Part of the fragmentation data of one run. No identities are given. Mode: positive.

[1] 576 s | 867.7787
peak 401.016 / 0.12, peak 489.094 / 0.16, peak 491.113 / 0.29, peak 526.118 / 0.22, peak 745.214 / 0.14, peak 763.279 / 0.24, peak 813.326 / 0.36, peak 814.298 / 0.23, peak 831.352 / 1.00, peak 832.300 / 0.32, peak 833.305 / 0.15, peak 849.284 / 0.81, peak 850.344 / 0.66, peak 851.358 / 0.12

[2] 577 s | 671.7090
peak 348.990 / 0.04, peak 367.024 / 0.07, peak 368.021 / 0.03, peak 385.034 / 0.04, peak 469.093 / 0.04, peak 497.068 / 0.15, peak 497.954 / 0.03, peak 515.065 / 0.30, peak 516.101 / 0.15, peak 521.127 / 1.00, peak 522.096 / 0.28, peak 533.092 / 0.35, peak 534.174 / 0.06, peak 652.184 / 0.03

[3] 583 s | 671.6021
peak 271.005 / 0.08, peak 459.116 / 0.10, peak 497.054 / 0.20, peak 515.059 / 0.20, peak 516.106 / 0.08, peak 521.111 / 1.00, peak 522.139 / 0.42, peak 533.170 / 0.41, peak 534.117 / 0.07, peak 593.241 / 0.09, peak 635.221 / 0.11, peak 653.140 / 0.17, peak 654.367 / 0.08, peak 657.455 / 0.12

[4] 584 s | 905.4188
peak 366.999 / 0.02, peak 531.149 / 0.11, peak 532.119 / 0.10, peak 549.156 / 0.30, peak 550.188 / 0.06, peak 803.253 / 0.04, peak 837.296 / 0.02, peak 869.297 / 0.11, peak 870.291 / 0.05, peak 871.223 / 0.02, peak 887.352 / 1.00, peak 888.270 / 0.50

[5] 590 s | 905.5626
peak 531.176 / 0.12, peak 532.175 / 0.07, peak 549.158 / 0.32, peak 550.109 / 0.08, peak 564.051 / 0.06, peak 860.288 / 0.10, peak 869.226 / 0.11, peak 870.373 / 0.12, peak 872.361 / 0.06, peak 886.418 / 0.08, peak 887.308 / 1.00, peak 888.227 / 0.40, peak 903.525 / 0.78, peak 903.640 / 0.10

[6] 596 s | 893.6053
peak 358.925 / 0.30, peak 408.857 / 0.23, peak 711.192 / 0.19, peak 721.245 / 0.39, peak 722.159 / 0.13, peak 739.230 / 0.25, peak 829.326 / 0.21, peak 839.294 / 0.19, peak 847.308 / 0.26, peak 857.275 / 0.42, peak 858.260 / 0.20, peak 874.324 / 0.15, peak 875.327 / 1.00, peak 876.272 / 0.34

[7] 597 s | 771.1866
peak 221.041 / 0.11, peak 363.855 / 0.04, peak 364.825 / 0.06, peak 419.133 / 0.04, peak 507.122 / 0.05, peak 524.334 / 0.04, peak 549.131 / 1.00, peak 550.139 / 0.30, peak 551.174 / 0.09, peak 645.184 / 0.03, peak 685.294 / 0.19, peak 686.339 / 0.09, peak 687.112 / 0.06, peak 754.461 / 0.03

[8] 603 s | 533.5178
peak 165.022 / 0.09, peak 176.992 / 0.22, peak 188.974 / 0.06, peak 203.071 / 0.15, peak 217.013 / 0.08, peak 367.078 / 0.51, peak 368.068 / 0.16, peak 369.050 / 1.00, peak 370.045 / 0.25, peak 487.095 / 0.07, peak 505.123 / 0.22, peak 506.127 / 0.08, peak 515.114 / 0.29, peak 516.109 / 0.11

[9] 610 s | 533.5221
peak 162.899 / 0.08, peak 176.942 / 0.41, peak 188.920 / 0.08, peak 203.011 / 0.09, peak 244.865 / 0.11, peak 287.026 / 0.17, peak 367.039 / 0.36, peak 369.041 / 1.00, peak 369.842 / 0.08, peak 371.005 / 0.08, peak 381.075 / 0.15, peak 462.897 / 0.09, peak 497.096 / 0.10, peak 515.047 / 0.35

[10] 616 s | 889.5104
peak 531.148 / 0.30, peak 532.136 / 0.10, peak 549.141 / 0.43, peak 550.135 / 0.15, peak 785.185 / 0.03, peak 803.275 / 0.31, peak 804.222 / 0.14, peak 821.232 / 0.16, peak 822.195 / 0.10, peak 853.333 / 0.07, peak 854.371 / 0.05, peak 869.312 / 0.04, peak 871.317 / 1.00, peak 872.315 / 0.46

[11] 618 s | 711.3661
peak 322.910 / 0.05, peak 326.924 / 0.07, peak 340.901 / 0.15, peak 341.842 / 0.04, peak 355.926 / 0.31, peak 356.943 / 0.08, peak 611.076 / 0.04, peak 666.999 / 0.06, peak 669.121 / 0.05, peak 679.135 / 1.00, peak 680.143 / 0.36, peak 681.074 / 0.07, peak 694.927 / 0.09, peak 696.020 / 0.05

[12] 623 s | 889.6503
peak 531.121 / 0.21, peak 532.133 / 0.07, peak 549.163 / 0.45, peak 550.185 / 0.12, peak 803.264 / 0.20, peak 804.234 / 0.17, peak 820.367 / 0.03, peak 821.250 / 0.18, peak 822.179 / 0.08, peak 853.313 / 0.04, peak 854.328 / 0.06, peak 856.348 / 0.02, peak 871.326 / 1.00, peak 872.288 / 0.38

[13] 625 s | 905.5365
peak 365.013 / 0.04, peak 531.100 / 0.40, peak 532.098 / 0.19, peak 549.154 / 0.74, peak 550.148 / 0.26, peak 837.262 / 0.06, peak 838.164 / 0.04, peak 851.327 / 0.05, peak 869.326 / 0.11, peak 870.334 / 0.06, peak 871.270 / 0.04, peak 886.740 / 0.04, peak 887.284 / 1.00, peak 888.290 / 0.51

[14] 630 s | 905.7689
peak 343.079 / 0.10, peak 531.106 / 0.58, peak 532.134 / 0.26, peak 549.131 / 0.86, peak 550.122 / 0.35, peak 563.124 / 0.11, peak 565.105 / 0.16, peak 704.209 / 0.10, peak 837.155 / 0.25, peak 861.396 / 0.11, peak 869.255 / 0.12, peak 887.312 / 1.00, peak 888.299 / 0.64, peak 889.296 / 0.21

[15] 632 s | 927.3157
peak 362.894 / 0.35, peak 363.898 / 0.04, peak 474.953 / 1.00, peak 475.955 / 0.23

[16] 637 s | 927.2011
peak 362.910 / 0.17, peak 363.868 / 0.04, peak 474.964 / 1.00, peak 475.920 / 0.22, peak 534.675 / 0.03, peak 535.016 / 0.10, peak 536.200 / 0.04, peak 648.274 / 0.05, peak 703.140 / 0.03, peak 875.327 / 0.03, peak 895.229 / 0.03, peak 907.369 / 0.08, peak 908.333 / 0.04, peak 909.275 / 0.06

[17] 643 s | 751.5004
peak 271.895 / 0.13, peak 309.928 / 0.08, peak 310.835 / 0.10, peak 322.804 / 0.08, peak 327.859 / 0.15, peak 340.958 / 0.15, peak 355.878 / 1.00, peak 356.933 / 0.09, peak 375.096 / 0.37, peak 569.214 / 0.10, peak 616.772 / 0.07, peak 671.187 / 0.41, peak 732.263 / 0.09, peak 734.316 / 0.23

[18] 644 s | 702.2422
peak 282.153 / 0.07, peak 503.090 / 0.19, peak 646.206 / 0.09, peak 646.576 / 0.03, peak 647.304 / 0.03, peak 664.664 / 0.12, peak 668.167 / 0.03, peak 668.618 / 0.02, peak 669.133 / 0.02, peak 682.606 / 1.00, peak 683.624 / 0.41, peak 684.372 / 0.06, peak 684.608 / 0.09, peak 685.491 / 0.06

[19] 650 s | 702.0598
peak 203.085 / 0.03, peak 282.111 / 0.02, peak 619.273 / 0.05, peak 636.272 / 0.03, peak 646.644 / 0.03, peak 647.419 / 0.05, peak 664.597 / 0.17, peak 665.518 / 0.07, peak 666.479 / 0.03, peak 667.558 / 0.03, peak 682.597 / 1.00, peak 683.556 / 0.58, peak 684.510 / 0.15, peak 685.622 / 0.03

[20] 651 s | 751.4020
peak 271.928 / 0.44, peak 328.147 / 0.38, peak 355.863 / 0.68, peak 375.172 / 0.42, peak 385.093 / 0.46, peak 395.053 / 0.41, peak 396.132 / 0.53, peak 546.219 / 0.62, peak 575.213 / 0.36, peak 634.182 / 0.41, peak 671.140 / 1.00, peak 715.241 / 0.34, peak 732.247 / 0.60, peak 734.211 / 0.36

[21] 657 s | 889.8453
peak 531.098 / 0.31, peak 532.121 / 0.10, peak 549.149 / 0.40, peak 550.108 / 0.16, peak 803.263 / 0.04, peak 804.223 / 0.05, peak 821.246 / 0.03, peak 853.323 / 0.15, peak 854.290 / 0.06, peak 855.342 / 0.04, peak 870.319 / 0.05, peak 871.311 / 1.00, peak 872.281 / 0.58, peak 873.363 / 0.13

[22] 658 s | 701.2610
peak 282.200 / 0.04, peak 283.287 / 0.02, peak 420.155 / 0.03, peak 634.260 / 0.27, peak 635.242 / 0.08, peak 646.507 / 0.04, peak 664.567 / 0.10, peak 665.287 / 0.02, peak 665.692 / 0.06, peak 682.623 / 1.00, peak 683.582 / 0.51, peak 684.484 / 0.10, peak 684.709 / 0.02

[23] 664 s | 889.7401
peak 342.895 / 0.02, peak 531.124 / 0.29, peak 532.139 / 0.10, peak 549.173 / 0.49, peak 550.113 / 0.13, peak 821.283 / 0.03, peak 835.252 / 0.04, peak 853.330 / 0.11, peak 854.289 / 0.06, peak 870.359 / 0.05, peak 871.297 / 1.00, peak 871.900 / 0.05, peak 872.305 / 0.54, peak 873.299 / 0.12

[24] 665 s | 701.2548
peak 634.301 / 0.05, peak 646.500 / 0.06, peak 664.672 / 0.13, peak 665.714 / 0.06, peak 682.607 / 1.00, peak 683.579 / 0.51, peak 684.575 / 0.16

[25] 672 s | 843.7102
peak 367.049 / 0.16, peak 368.090 / 0.06, peak 474.920 / 0.04, peak 485.075 / 0.05, peak 486.985 / 0.05, peak 503.116 / 1.00, peak 504.107 / 0.31, peak 689.244 / 0.15, peak 690.242 / 0.09, peak 707.250 / 0.06, peak 807.322 / 0.13, peak 808.300 / 0.07, peak 825.296 / 0.31, peak 826.307 / 0.15

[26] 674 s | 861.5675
peak 340.985 / 0.02, peak 367.097 / 0.03, peak 503.150 / 0.15, peak 504.127 / 0.05, peak 521.140 / 1.00, peak 522.142 / 0.34, peak 523.110 / 0.02, peak 689.255 / 0.03, peak 707.308 / 0.02, peak 825.388 / 0.04, peak 826.427 / 0.03, peak 842.259 / 0.03, peak 843.311 / 0.31, peak 844.311 / 0.14

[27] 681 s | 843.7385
peak 367.035 / 0.15, peak 485.847 / 0.28, peak 503.079 / 0.67, peak 504.101 / 0.19, peak 505.060 / 0.16, peak 760.098 / 0.17, peak 774.351 / 0.12, peak 775.369 / 0.21, peak 797.305 / 0.17, peak 807.289 / 0.11, peak 824.234 / 0.21, peak 825.335 / 0.21, peak 826.259 / 0.16, peak 827.147 / 1.00

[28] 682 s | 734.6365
peak 249.043 / 0.06, peak 267.963 / 0.06, peak 272.930 / 0.07, peak 297.059 / 0.06, peak 311.937 / 0.27, peak 324.943 / 0.25, peak 339.913 / 1.00, peak 340.942 / 0.28, peak 341.888 / 0.19, peak 375.089 / 0.90, peak 376.141 / 0.24, peak 668.198 / 0.09, peak 693.870 / 0.08, peak 715.334 / 0.10

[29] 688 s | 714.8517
peak 563.097 / 0.12, peak 564.103 / 0.05, peak 571.154 / 0.20, peak 572.197 / 0.19, peak 573.162 / 0.05, peak 574.167 / 0.07, peak 575.138 / 0.04, peak 589.195 / 0.04, peak 646.252 / 0.21, peak 647.271 / 0.07, peak 648.270 / 0.04, peak 696.347 / 1.00, peak 697.336 / 0.52, peak 698.322 / 0.16

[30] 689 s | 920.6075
peak 316.775 / 0.06, peak 367.952 / 0.09, peak 384.879 / 0.07, peak 451.928 / 0.07, peak 638.518 / 0.09, peak 639.501 / 0.06, peak 834.262 / 0.15, peak 853.156 / 0.08, peak 875.458 / 0.12, peak 884.361 / 0.20, peak 889.247 / 0.10, peak 892.318 / 0.08, peak 902.355 / 1.00, peak 903.336 / 0.52

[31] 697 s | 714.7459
peak 310.014 / 0.04, peak 365.969 / 0.03, peak 433.075 / 0.12, peak 571.169 / 0.06, peak 623.300 / 0.03, peak 640.411 / 0.35, peak 641.412 / 0.22, peak 642.399 / 0.06, peak 646.272 / 0.08, peak 647.129 / 0.03, peak 695.575 / 0.05, peak 696.364 / 1.00, peak 697.374 / 0.35, peak 698.310 / 0.03

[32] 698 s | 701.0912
peak 282.186 / 0.04, peak 646.644 / 0.03, peak 647.591 / 0.05, peak 664.592 / 0.17, peak 665.638 / 0.08, peak 666.584 / 0.03, peak 682.617 / 1.00, peak 683.624 / 0.55, peak 684.646 / 0.11

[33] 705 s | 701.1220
peak 562.088 / 0.04, peak 563.143 / 0.05, peak 576.137 / 0.07, peak 590.202 / 0.06, peak 643.314 / 0.04, peak 646.323 / 0.15, peak 647.331 / 0.06, peak 660.271 / 0.04, peak 664.531 / 0.11, peak 665.548 / 0.05, peak 682.634 / 1.00, peak 683.601 / 0.41, peak 684.606 / 0.11, peak 687.252 / 0.05

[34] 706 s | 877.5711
peak 342.931 / 0.25, peak 392.902 / 0.30, peak 507.069 / 0.22, peak 687.228 / 0.25, peak 705.195 / 0.49, peak 706.255 / 0.23, peak 723.257 / 0.53, peak 724.295 / 0.26, peak 813.305 / 0.24, peak 831.273 / 0.27, peak 841.315 / 0.55, peak 842.272 / 0.24, peak 859.332 / 1.00, peak 860.298 / 0.57

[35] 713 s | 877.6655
peak 342.892 / 0.49, peak 392.916 / 0.64, peak 507.061 / 0.28, peak 687.203 / 0.38, peak 705.221 / 0.48, peak 706.275 / 0.27, peak 723.184 / 0.64, peak 813.276 / 0.29, peak 823.318 / 0.34, peak 831.342 / 0.59, peak 841.281 / 0.77, peak 842.326 / 0.36, peak 859.258 / 1.00, peak 860.276 / 0.47

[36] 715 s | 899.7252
peak 489.072 / 0.23, peak 491.131 / 0.16, peak 559.183 / 0.35, peak 617.303 / 0.15, peak 827.302 / 0.75, peak 828.391 / 0.41, peak 837.322 / 0.24, peak 853.279 / 0.27, peak 854.370 / 0.23, peak 871.299 / 1.00, peak 872.307 / 0.72, peak 881.339 / 0.49, peak 881.838 / 0.14, peak 882.369 / 0.19

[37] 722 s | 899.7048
peak 362.902 / 0.59, peak 516.954 / 0.54, peak 544.989 / 0.62, peak 559.145 / 0.92, peak 616.533 / 0.68, peak 809.266 / 0.50, peak 816.351 / 0.52, peak 817.009 / 0.57, peak 827.309 / 1.00, peak 835.331 / 0.65, peak 854.126 / 0.56, peak 871.348 / 0.79, peak 881.219 / 0.72, peak 897.545 / 0.60

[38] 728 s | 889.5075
peak 431.866 / 0.08, peak 485.128 / 0.09, peak 531.003 / 0.40, peak 531.173 / 0.17, peak 532.133 / 0.12, peak 549.144 / 1.00, peak 550.112 / 0.34, peak 789.366 / 0.07, peak 821.231 / 0.15, peak 853.267 / 0.08, peak 854.385 / 0.10, peak 871.245 / 0.76, peak 871.950 / 0.23, peak 872.331 / 0.45

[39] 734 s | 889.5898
peak 364.869 / 0.11, peak 487.022 / 0.09, peak 513.085 / 0.16, peak 531.064 / 0.32, peak 549.153 / 0.56, peak 549.266 / 0.10, peak 550.080 / 0.30, peak 809.362 / 0.09, peak 854.349 / 0.09, peak 858.315 / 0.10, peak 870.305 / 0.09, peak 871.285 / 1.00, peak 872.286 / 0.68, peak 873.161 / 0.09

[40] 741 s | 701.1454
peak 342.939 / 0.03, peak 634.282 / 0.12, peak 646.595 / 0.03, peak 664.557 / 0.13, peak 665.563 / 0.07, peak 682.632 / 1.00, peak 683.584 / 0.40, peak 684.598 / 0.10

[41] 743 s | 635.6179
peak 229.272 / 0.14, peak 287.866 / 0.13, peak 292.824 / 0.21, peak 312.984 / 0.27, peak 340.830 / 0.14, peak 342.952 / 0.35, peak 356.930 / 1.00, peak 357.825 / 0.22, peak 504.055 / 0.11, peak 550.171 / 0.14, peak 598.209 / 0.11, peak 617.158 / 0.30, peak 618.471 / 0.35, peak 619.167 / 0.20

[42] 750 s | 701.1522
peak 282.172 / 0.03, peak 283.000 / 0.02, peak 342.970 / 0.03, peak 400.243 / 0.02, peak 647.513 / 0.03, peak 664.632 / 0.10, peak 665.654 / 0.06, peak 682.619 / 1.00, peak 683.641 / 0.48, peak 684.571 / 0.09

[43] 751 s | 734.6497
peak 255.932 / 0.04, peak 281.934 / 0.03, peak 311.941 / 0.10, peak 312.916 / 0.03, peak 324.883 / 0.16, peak 339.889 / 1.00, peak 340.910 / 0.19, peak 341.958 / 0.09, peak 375.126 / 0.37, peak 376.099 / 0.07, peak 394.075 / 0.05, peak 690.487 / 0.03, peak 715.292 / 0.04, peak 716.326 / 0.06

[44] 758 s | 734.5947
peak 296.842 / 0.20, peak 324.875 / 0.30, peak 325.834 / 0.20, peak 339.936 / 1.00, peak 341.880 / 0.21, peak 375.172 / 0.69, peak 376.119 / 0.33, peak 401.807 / 0.22, peak 477.084 / 0.21, peak 534.150 / 0.20, peak 538.334 / 0.20, peak 587.178 / 0.30, peak 715.158 / 0.23, peak 715.460 / 0.23

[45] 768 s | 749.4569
peak 315.836 / 0.09, peak 340.991 / 0.15, peak 357.022 / 0.09, peak 407.077 / 0.18, peak 568.756 / 0.12, peak 596.367 / 0.17, peak 666.255 / 0.09, peak 683.272 / 0.11, peak 702.553 / 0.12, peak 709.348 / 1.00, peak 719.074 / 0.12, peak 727.741 / 0.09, peak 730.222 / 0.13, peak 732.261 / 0.11

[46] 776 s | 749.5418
peak 341.262 / 0.03, peak 342.098 / 0.03, peak 406.053 / 0.02, peak 491.227 / 0.05, peak 575.450 / 0.05, peak 608.148 / 0.04, peak 621.522 / 0.03, peak 692.428 / 0.02, peak 704.334 / 0.02, peak 707.084 / 0.03, peak 709.302 / 1.00, peak 731.346 / 0.29, peak 732.462 / 0.09, peak 747.464 / 0.05

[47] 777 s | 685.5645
peak 343.992 / 0.20, peak 458.994 / 0.19, peak 555.147 / 0.15, peak 602.147 / 0.23, peak 621.084 / 0.16, peak 629.184 / 0.19, peak 639.562 / 0.21, peak 649.930 / 0.16, peak 666.628 / 1.00, peak 667.295 / 0.18, peak 667.612 / 0.25, peak 668.662 / 0.34, peak 669.536 / 0.17, peak 683.466 / 0.20

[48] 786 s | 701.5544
peak 282.175 / 0.03, peak 342.936 / 0.03, peak 364.883 / 0.02, peak 400.053 / 0.02, peak 646.505 / 0.02, peak 664.633 / 0.09, peak 665.459 / 0.04, peak 665.708 / 0.03, peak 682.632 / 1.00, peak 683.595 / 0.38, peak 684.589 / 0.12

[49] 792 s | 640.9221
peak 219.053 / 0.13, peak 283.105 / 1.00, peak 283.956 / 0.17, peak 311.112 / 0.32, peak 312.861 / 0.17, peak 362.905 / 0.46, peak 363.990 / 0.17, peak 481.178 / 0.15, peak 572.209 / 0.17, peak 606.022 / 0.12, peak 610.156 / 0.28, peak 622.414 / 0.17, peak 623.094 / 0.12, peak 624.086 / 0.12

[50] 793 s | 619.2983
peak 244.953 / 0.08, peak 272.859 / 0.14, peak 312.946 / 0.11, peak 326.896 / 0.04, peak 340.894 / 1.00, peak 341.894 / 0.15, peak 342.843 / 0.06, peak 352.851 / 0.08, peak 551.094 / 0.23, peak 552.196 / 0.11, peak 583.222 / 0.04, peak 601.180 / 0.34, peak 602.173 / 0.09, peak 617.430 / 0.09

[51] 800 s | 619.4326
peak 256.870 / 0.02, peak 309.153 / 0.03, peak 310.253 / 0.02, peak 312.946 / 0.14, peak 325.873 / 0.10, peak 326.927 / 0.04, peak 340.926 / 1.00, peak 341.922 / 0.24, peak 342.878 / 0.04, peak 352.895 / 0.04, peak 551.201 / 0.05, peak 601.211 / 0.15, peak 602.194 / 0.07, peak 617.417 / 0.03

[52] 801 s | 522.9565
peak 239.022 / 0.03, peak 268.022 / 0.04, peak 268.276 / 0.05, peak 270.205 / 1.00, peak 271.206 / 0.22, peak 297.207 / 0.04, peak 298.181 / 0.94, peak 299.051 / 0.04, peak 300.066 / 0.04, peak 300.344 / 0.03, peak 505.054 / 0.03

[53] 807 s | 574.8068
peak 259.102 / 0.14, peak 263.010 / 0.06, peak 276.123 / 0.12, peak 280.104 / 0.28, peak 350.336 / 0.06, peak 387.147 / 0.07, peak 394.121 / 0.12, peak 511.423 / 0.06, peak 526.364 / 0.07, peak 538.383 / 0.48, peak 539.469 / 0.22, peak 556.396 / 1.00, peak 557.469 / 0.19, peak 558.385 / 0.07

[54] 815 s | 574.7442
peak 176.115 / 0.17, peak 202.959 / 0.19, peak 276.124 / 0.59, peak 276.993 / 0.17, peak 280.114 / 0.90, peak 322.142 / 0.18, peak 376.077 / 0.25, peak 527.485 / 0.40, peak 538.333 / 1.00, peak 539.266 / 0.15, peak 544.269 / 0.31, peak 555.338 / 0.23, peak 556.335 / 0.88, peak 557.321 / 0.77

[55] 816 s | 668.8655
peak 283.069 / 0.60, peak 283.959 / 0.39, peak 311.117 / 0.44, peak 317.034 / 1.00, peak 372.910 / 0.50, peak 377.147 / 0.23, peak 382.959 / 0.23, peak 386.788 / 0.64, peak 419.209 / 0.31, peak 439.147 / 0.25, peak 575.303 / 0.34, peak 588.523 / 0.22, peak 600.188 / 0.40, peak 651.354 / 0.35

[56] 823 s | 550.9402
peak 176.112 / 0.02, peak 233.147 / 0.05, peak 284.745 / 0.04, peak 295.085 / 0.03, peak 298.232 / 1.00, peak 299.181 / 0.20, peak 339.056 / 0.11, peak 506.366 / 0.03, peak 507.148 / 0.02, peak 532.241 / 0.04

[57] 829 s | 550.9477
peak 271.928 / 0.14, peak 283.053 / 0.17, peak 285.146 / 0.11, peak 296.272 / 0.30, peak 298.215 / 1.00, peak 299.321 / 0.21, peak 326.209 / 0.11, peak 328.959 / 0.16, peak 370.084 / 0.10, peak 519.182 / 0.04, peak 533.110 / 0.02

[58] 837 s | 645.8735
peak 284.084 / 0.46, peak 340.762 / 0.62, peak 392.958 / 0.73, peak 427.022 / 0.42, peak 464.178 / 0.77, peak 518.959 / 0.71, peak 535.210 / 0.45, peak 559.147 / 0.50, peak 563.206 / 0.96, peak 565.584 / 0.41, peak 572.304 / 0.70, peak 577.303 / 0.41, peak 582.335 / 0.38, peak 629.345 / 1.00

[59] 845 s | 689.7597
peak 255.022 / 0.47, peak 309.303 / 0.21, peak 407.084 / 0.38, peak 434.241 / 0.20, peak 434.928 / 0.29, peak 448.146 / 0.21, peak 549.293 / 0.25, peak 607.451 / 1.00, peak 622.469 / 0.46, peak 643.366 / 0.36, peak 644.242 / 0.26, peak 653.116 / 0.23, peak 662.429 / 0.33, peak 670.183 / 0.23

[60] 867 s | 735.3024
peak 312.017 / 0.33, peak 324.839 / 0.21, peak 339.872 / 1.00, peak 375.122 / 0.80, peak 501.192 / 0.25, peak 517.219 / 0.21, peak 518.272 / 0.27, peak 520.191 / 0.20, peak 653.163 / 0.21, peak 654.305 / 0.70, peak 665.217 / 0.22, peak 716.632 / 0.42, peak 717.462 / 0.29, peak 733.478 / 0.51

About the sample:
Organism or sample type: Fungi
Mass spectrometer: amaZon X
Preparation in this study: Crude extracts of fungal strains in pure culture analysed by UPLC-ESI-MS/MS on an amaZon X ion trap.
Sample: material: crude extract of pure fungal culture; method: UPLC-ESI-MS/MS, amaZon X; setting: root endosphere isolate
Title: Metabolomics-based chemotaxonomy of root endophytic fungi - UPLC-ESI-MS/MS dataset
